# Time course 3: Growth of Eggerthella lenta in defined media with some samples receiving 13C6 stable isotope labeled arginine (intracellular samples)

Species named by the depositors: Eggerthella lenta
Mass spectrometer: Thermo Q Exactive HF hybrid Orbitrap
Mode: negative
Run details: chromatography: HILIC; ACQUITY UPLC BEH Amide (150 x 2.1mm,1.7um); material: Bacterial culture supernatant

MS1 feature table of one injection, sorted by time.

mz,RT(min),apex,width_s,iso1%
232.826,6.86,2.4e4,18,-
362.780,6.86,2.1e4,39,-
61.989,6.86,1.5e4,5,-
116.273,6.86,1.2e4,11,-
337.888,6.86,1.1e4,5,-
198.865,6.87,7.8e4,10,-
144.917,6.87,5.9e4,10,-
90.988,6.87,4.8e4,16,-
214.859,6.87,4.3e4,31,-
241.794,6.87,3.9e4,19,-
174.864,6.87,3.6e4,23,-
363.944,6.87,2.5e4,10,-
219.950,6.87,2.4e4,30,-
147.947,6.87,1.7e4,37,-
145.891,6.87,1.5e4,54,-
246.864,6.87,1.4e4,10,-
174.840,6.87,1.2e4,8,-
115.570,6.87,1.1e4,7,-
157.863,6.88,4.0e4,15,-
208.825,6.88,3.2e4,15,-
340.859,6.88,2.5e4,20,-
292.837,6.88,2.4e4,12,-
318.779,6.88,2.2e4,27,-
281.950,6.88,2.1e4,59,-
175.930,6.88,2.0e4,25,-
268.848,6.88,1.5e4,11,-
299.731,6.88,1.5e4,12,-
293.176,6.88,1.4e4,8,-
308.751,6.88,1.3e4,7,-
176.859,6.88,1.3e4,12,-
434.808,6.88,1.2e4,8,-
301.805,6.89,3.4e4,13,-
361.817,6.89,2.4e4,20,-
101.941,6.89,2.1e4,6,-
321.768,6.90,3.4e4,19,-
235.828,6.90,2.6e4,15,-
138.890,6.90,2.5e4,8,-
189.862,6.90,2.4e4,15,-
162.914,6.90,2.2e4,41,-
390.839,6.90,2.1e4,10,-
325.883,6.90,1.7e4,12,-
351.868,6.90,1.4e4,4,-
184.877,6.90,1.3e4,13,-
198.874,6.90,1.0e4,4,-
218.854,6.91,5.4e4,33,-
216.881,6.91,4.8e4,30,-
231.871,6.91,3.2e4,18,-
156.866,6.91,2.6e4,20,-
89.926,6.91,1.2e4,13,-
345.883,6.92,2.7e4,20,-
134.923,6.92,2.4e4,21,-
191.858,6.92,2.4e4,17,-
186.865,6.92,1.6e4,17,-
113.949,6.92,1.2e4,19,-
255.897,6.92,1.0e4,4,-
237.825,6.92,9.4e3,5,-
100.931,6.95,8.0e4,6,-
90.987,6.95,4.1e4,15,-
173.829,6.95,4.1e4,15,-
148.910,6.95,1.7e4,11,-
127.870,6.95,1.6e4,12,-
161.936,6.95,1.4e4,20,-
220.845,6.95,1.3e4,4,-
118.900,6.95,1.2e4,6,-
101.937,6.96,1.3e4,9,-
136.863,6.97,6.0e4,16,-
135.902,6.97,3.8e4,15,-
277.877,6.97,3.5e4,33,-
342.855,6.97,2.4e4,20,-
117.043,6.97,2.0e4,11,-
209.834,6.97,1.8e4,9,-
123.902,6.97,1.7e4,11,-
296.829,6.97,1.6e4,52,-
328.831,6.97,1.5e4,9,-
265.956,6.97,1.4e4,13,-
164.836,6.97,1.4e4,9,-
92.920,6.97,1.3e4,14,-
172.958,6.97,1.3e4,7,-
128.881,6.97,1.2e4,8,-
276.879,6.97,8.8e3,11,-
194.856,6.98,6.9e4,17,-
196.853,6.98,6.3e4,17,-
338.859,6.98,3.8e4,23,-
163.913,6.98,1.7e4,29,-
378.812,6.98,1.4e4,12,-
220.873,6.98,1.2e4,12,-
223.873,6.98,1.0e4,14,-
115.967,6.98,8.0e3,6,-
148.919,6.99,5.4e4,26,-
388.842,6.99,3.6e4,33,-
97.931,6.99,3.4e4,55,-
159.887,6.99,1.8e4,27,-
184.890,6.99,1.6e4,6,-
98.949,6.99,1.4e4,4,-
323.867,6.99,1.3e4,4,-
115.908,6.99,1.1e4,12,-
144.917,7.00,5.2e4,8,-
171.932,7.00,5.2e4,56,-
116.953,7.00,4.4e4,8,-
178.903,7.00,4.2e4,33,-
